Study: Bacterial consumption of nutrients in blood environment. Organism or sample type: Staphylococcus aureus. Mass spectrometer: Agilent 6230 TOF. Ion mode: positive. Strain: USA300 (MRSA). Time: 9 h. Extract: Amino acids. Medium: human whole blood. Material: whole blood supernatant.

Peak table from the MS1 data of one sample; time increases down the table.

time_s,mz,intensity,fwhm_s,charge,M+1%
1302,327.144,1.3e4,52,-,-
1302,337.051,9.7e3,13,-,-
1302,316.976,6.9e3,29,-,-
1303,254.117,9.3e3,27,-,-
1303,147.000,7.4e3,8,-,-
1304,219.138,7.6e3,30,-,-
1305,149.580,1.3e4,549,-,-
1305,248.085,1.3e4,8,-,-
1305,297.159,1.1e4,9,-,-
1305,145.006,6.8e3,27,-,-
1306,322.183,1.7e4,7,-,-
1306,216.083,7.8e3,5,-,-
1306,273.165,7.0e3,182,-,-
1307,285.113,1.4e4,140,-,-
1308,236.118,1.1e4,13,-,-
1308,240.124,9.0e3,8,-,-
1309,171.088,1.7e4,9,-,-
1309,233.083,1.4e4,21,-,-
1309,281.137,1.2e4,45,-,-
1309,67.522,7.6e3,530,-,-
1309,524.381,6.9e3,537,-,-
1310,262.094,1.3e4,26,-,-
1310,199.086,1.0e4,56,-,-
1310,189.066,6.8e3,11,-,-
1311,279.127,1.5e4,57,-,-
1311,212.104,8.9e3,60,-,-
1311,294.012,7.7e3,81,-,-
1312,203.062,2.0e4,25,-,-
1312,335.035,1.1e4,63,-,-
1313,254.119,8.3e3,16,-,-
1313,399.245,8.1e3,27,-,-
1313,176.139,7.7e3,163,-,-
1314,323.165,8.6e3,19,-,-
1314,381.211,7.9e3,74,-,-
1315,321.027,6.8e3,72,-,-
1316,337.054,1.0e4,55,-,-
1316,316.976,6.7e3,12,-,-
1317,204.026,6.7e3,15,-,-
1317,362.982,6.7e3,33,-,-
1318,287.094,1.3e4,4,-,-
1318,199.127,9.7e3,31,-,-
1318,315.031,8.5e3,9,-,-
1320,321.138,6.8e3,30,-,-
1321,305.115,1.2e4,10,-,-
1321,272.102,1.0e4,74,-,-
1321,113.048,8.2e3,30,-,-
1322,278.203,1.8e4,13,-,-
1322,279.125,1.3e4,16,-,-
1323,325.164,7.8e3,16,-,-
1324,263.093,1.9e4,43,-,-
1324,252.022,1.2e4,7,-,-
1324,280.162,1.1e4,17,-,-
1324,323.155,1.0e4,15,-,-
1324,328.971,7.3e3,41,-,-
1325,210.105,2.5e4,18,-,-
1325,270.113,1.5e4,91,-,-
1325,276.090,8.6e3,31,-,-
1325,209.186,8.1e3,18,-,-
1326,233.080,1.4e4,10,-,-
1326,277.131,1.1e4,10,-,-
1326,327.148,1.1e4,11,-,-
1327,76.036,1.9e4,87,-,-
1327,170.077,1.4e4,47,-,-
1327,281.132,1.1e4,10,-,-
1327,104.060,7.6e3,53,-,-
1327,264.106,6.9e3,25,-,-
1327,316.986,6.8e3,9,-,-
1328,262.096,1.3e4,30,-,-
1328,252.990,6.7e3,33,-,-
1329,232.151,8.2e3,12,-,-
1330,192.082,1.0e4,8,-,-
1330,293.042,6.6e3,9,-,-
1331,297.155,1.3e4,27,-,-
1331,315.031,9.5e3,23,-,-
1331,159.069,7.2e3,6,-,-
1331,92.992,6.7e3,27,-,-
1332,213.103,1.8e4,145,-,-
1332,327.144,1.1e4,10,-,-
1332,236.115,1.0e4,8,-,-
1333,127.068,3.3e4,6,-,-
1333,205.060,1.6e4,92,-,-
1333,200.055,1.3e4,22,-,-
1334,295.206,2.2e4,63,-,-
1334,278.213,1.8e4,18,-,-
1335,241.102,3.5e4,11,-,-
1335,399.249,8.9e3,8,-,-
1335,219.129,8.3e3,11,-,-
1335,175.032,7.3e3,12,-,-
1336,115.080,1.5e4,24,-,-
1336,189.064,7.8e3,48,-,-
1337,309.142,1.6e4,297,-,-
1337,233.079,1.5e4,16,-,-
1337,287.093,1.2e4,14,-,-
1337,313.998,1.1e4,109,-,-
1337,292.143,6.9e3,13,-,-
1337,381.207,6.7e3,16,-,-
1338,302.972,8.3e3,15,-,-
1339,84.995,1.5e4,23,-,-
1340,204.025,7.2e3,17,-,-
1340,351.183,6.9e3,16,-,-
1340,165.009,6.7e3,15,-,-
1343,172.086,1.0e4,28,-,-
1343,273.087,9.5e3,7,-,-
1343,323.164,8.8e3,6,-,-
1343,264.103,6.7e3,6,-,-
1344,127.031,3.6e4,7,-,-
1344,241.098,3.4e4,11,-,-
1344,159.009,1.6e4,7,-,-
1344,237.220,6.9e3,69,-,-
1345,171.090,1.8e4,58,-,-
1345,329.159,8.2e3,88,-,-
1346,232.103,1.6e4,6,-,-
1346,279.129,1.4e4,11,-,-
1346,277.124,1.1e4,13,-,-
1346,273.082,9.2e3,7,-,-
1346,232.151,9.1e3,6,-,-
1347,327.128,1.3e4,11,-,-
1347,172.088,1.0e4,12,-,-
1347,296.158,9.9e3,24,-,-
1347,325.160,9.2e3,61,-,-
1348,322.189,1.9e4,26,-,-
1348,276.214,7.2e3,85,-,-
1349,159.006,1.4e4,8,-,-
1349,200.051,1.3e4,13,-,-
1349,319.140,9.4e3,115,-,-
1349,224.105,8.3e3,20,-,-
1349,302.976,7.6e3,6,-,-
1350,276.090,8.8e3,37,-,-
1351,142.070,1.1e4,90,-,-
1351,256.120,6.9e3,7,-,-
1352,235.113,1.5e4,15,-,-
1352,278.146,1.1e4,8,-,-
1352,254.119,9.2e3,5,-,-
1352,321.029,8.2e3,11,-,-
1353,293.139,2.6e4,11,-,-
1353,399.243,8.3e3,42,-,-
1354,297.158,1.3e4,42,-,-
1354,216.091,8.7e3,16,-,-
1355,232.107,1.6e4,18,-,-
1355,262.094,1.2e4,6,-,-
1355,323.158,9.5e3,15,-,-
1355,266.111,8.7e3,25,-,-
1355,224.108,7.4e3,13,-,-
1356,313.996,1.0e4,11,-,-
1356,335.035,9.6e3,57,-,-
1356,159.074,7.4e3,6,-,-
1356,252.992,6.7e3,10,-,-
1356,147.000,6.6e3,7,-,-
1357,233.083,1.4e4,4,-,-
1357,281.140,1.2e4,40,-,-
1358,127.046,3.4e4,39,-,-
1358,216.086,8.2e3,7,-,-
1359,246.066,2.1e4,67,-,-
1360,280.157,1.1e4,12,-,-
1360,209.183,7.6e3,8,-,-
1363,147.002,8.0e3,20,-,-
1363,328.969,7.2e3,53,-,-
1364,322.184,1.8e4,14,-,-
1364,176.043,8.8e3,183,-,-
1365,234.112,1.4e4,20,-,-
1365,170.075,1.2e4,7,-,-
1365,240.126,1.1e4,69,-,-
1366,254.118,8.9e3,22,-,-
1368,235.117,1.6e4,11,-,-
1369,233.082,1.5e4,17,-,-
1369,159.078,6.8e3,11,-,-
1370,262.097,1.3e4,16,-,-
1370,172.088,1.0e4,27,-,-
1370,142.072,9.3e3,9,-,-
1370,292.146,6.9e3,7,-,-
1371,316.976,7.3e3,27,-,-
1372,307.129,1.3e4,40,-,-
1372,296.160,1.0e4,17,-,-
1372,352.952,8.3e3,9,-,-
1372,315.025,7.9e3,10,-,-
1372,399.243,7.6e3,28,-,-
1372,219.139,7.3e3,18,-,-
1372,224.108,7.2e3,7,-,-
1373,104.105,1.4e4,82,-,-
1373,307.129,1.4e4,80,-,-
1373,305.119,1.3e4,12,-,-
1374,182.106,2.7e4,71,-,-
1374,246.123,1.3e4,10,-,-
1374,337.056,9.6e3,6,-,-
1374,252.991,7.0e3,48,-,-
1375,232.106,1.6e4,21,-,-
1375,248.084,1.3e4,13,-,-
1375,305.116,1.3e4,18,-,-
1375,262.102,1.3e4,8,-,-
1375,175.031,7.7e3,9,-,-
1375,218.146,7.6e3,10,-,-
1377,228.096,2.6e4,10,-,-
1377,205.057,1.5e4,11,-,-
1377,321.024,6.9e3,31,-,-
1378,235.120,1.7e4,21,-,-
1378,280.158,1.1e4,13,-,-
1379,273.086,9.3e3,7,-,-
1379,272.965,7.8e3,99,-,-
1379,339.169,7.2e3,13,-,-
1380,262.101,1.3e4,8,-,-
1380,234.115,1.3e4,19,-,-
1380,254.114,1.0e4,10,-,-
1380,172.085,9.4e3,7,-,-
1380,315.030,9.1e3,33,-,-
1380,216.084,7.9e3,24,-,-
1380,248.153,7.2e3,21,-,-
1381,278.213,1.8e4,18,-,-
1381,176.042,9.0e3,18,-,-
1381,212.105,8.1e3,19,-,-
1381,351.182,6.8e3,32,-,-
1382,327.075,1.1e4,115,-,-
1383,115.079,1.5e4,32,-,-
1383,199.084,1.0e4,16,-,-
1383,192.082,1.0e4,10,-,-
1383,292.140,6.8e3,13,-,-
1384,322.189,1.9e4,27,-,-
1384,276.213,6.9e3,59,-,-
1384,224.105,6.8e3,6,-,-
1385,127.031,3.5e4,14,-,-
1386,150.571,7.9e3,64,-,-
1387,337.052,9.3e3,12,-,-
1389,241.101,3.5e4,70,-,-
1390,199.087,1.0e4,30,-,-
1390,296.156,9.2e3,14,-,-
1390,328.970,7.4e3,32,-,-
1391,171.090,1.9e4,52,-,-
1391,192.540,1.1e4,9,-,-
1392,278.204,1.9e4,28,-,-
1392,149.579,1.2e4,41,-,-
1392,272.104,1.0e4,51,-,-
1393,233.083,1.5e4,6,-,-
1393,327.147,1.2e4,48,-,-
1393,292.146,7.2e3,11,-,-
1394,203.063,1.9e4,35,-,-
1394,272.100,9.3e3,9,-,-
1394,212.106,8.7e3,14,-,-
1395,235.123,1.8e4,8,-,-
1395,233.078,1.4e4,18,-,-
1395,294.014,8.0e3,35,-,-
1395,189.065,7.2e3,7,-,-
1396,297.157,1.3e4,12,-,-
1396,176.045,7.5e3,8,-,-
1397,112.553,1.4e4,117,-,-
1398,234.116,1.4e4,12,-,-
1398,142.069,1.0e4,23,-,-
1399,266.114,7.3e3,10,-,-
1400,295.206,2.1e4,47,-,-
1400,322.184,1.8e4,29,-,-
1400,200.006,1.4e4,11,-,-
1400,84.994,1.3e4,11,-,-
1400,327.144,1.2e4,11,-,-
1400,277.129,1.1e4,36,-,-
1400,315.030,8.9e3,8,-,-
1400,209.185,7.9e3,12,-,-
1401,127.046,3.5e4,6,-,-
1401,278.213,1.6e4,12,-,-
1401,321.028,7.4e3,31,-,-
1401,276.154,6.9e3,32,-,-
1402,280.158,1.1e4,12,-,-
1402,381.208,7.3e3,14,-,-
1403,279.127,1.4e4,14,-,-
1403,200.053,1.2e4,11,-,-
1403,352.954,8.6e3,85,-,-
1403,276.089,8.4e3,25,-,-
1405,262.100,1.3e4,14,-,-
1405,272.099,9.8e3,6,-,-
1406,216.088,8.2e3,19,-,-
1406,316.977,7.2e3,21,-,-
1406,273.165,7.1e3,81,-,-
1407,240.124,9.4e3,29,-,-
1408,115.552,7.2e3,17,-,-
1409,200.031,1.3e4,7,-,-
1409,170.075,1.3e4,8,-,-
1409,147.001,7.8e3,13,-,-
1410,315.026,9.6e3,19,-,-
1411,235.124,1.8e4,9,-,-
1411,262.096,1.2e4,12,-,-
1411,209.184,8.1e3,11,-,-
1411,263.177,6.7e3,56,-,-
1412,142.071,9.7e3,14,-,-
1412,296.158,9.5e3,16,-,-
1412,104.059,7.5e3,11,-,-
1414,200.006,1.3e4,14,-,-
1414,254.119,8.5e3,19,-,-
1415,199.084,9.9e3,17,-,-
1417,159.007,1.5e4,30,-,-
1417,142.069,9.0e3,14,-,-
1417,290.127,6.8e3,14,-,-
1418,335.034,9.4e3,38,-,-
1418,212.107,8.0e3,14,-,-
1419,199.087,9.7e3,8,-,-
1422,280.158,1.0e4,14,-,-
1422,254.114,9.9e3,7,-,-
1423,235.124,1.8e4,7,-,-
1423,279.132,1.5e4,16,-,-
1423,281.141,1.3e4,17,-,-
1423,219.139,7.4e3,6,-,-
1424,248.086,1.3e4,5,-,-
1424,281.138,1.3e4,37,-,-
1424,191.549,6.6e3,17,-,-
1425,335.037,9.3e3,9,-,-
1426,292.145,6.7e3,9,-,-
1427,240.124,9.3e3,18,-,-
1428,337.055,9.8e3,9,-,-
1429,235.121,1.8e4,21,-,-
1429,278.213,1.7e4,9,-,-
1429,277.135,1.2e4,9,-,-
1429,296.162,9.5e3,4,-,-
1429,250.176,7.8e3,23,-,-
1429,362.977,6.7e3,25,-,-
1431,150.572,7.2e3,16,-,-
1433,264.118,7.4e3,6,-,-
1433,256.125,6.7e3,8,-,-
1435,321.029,7.2e3,4,-,-
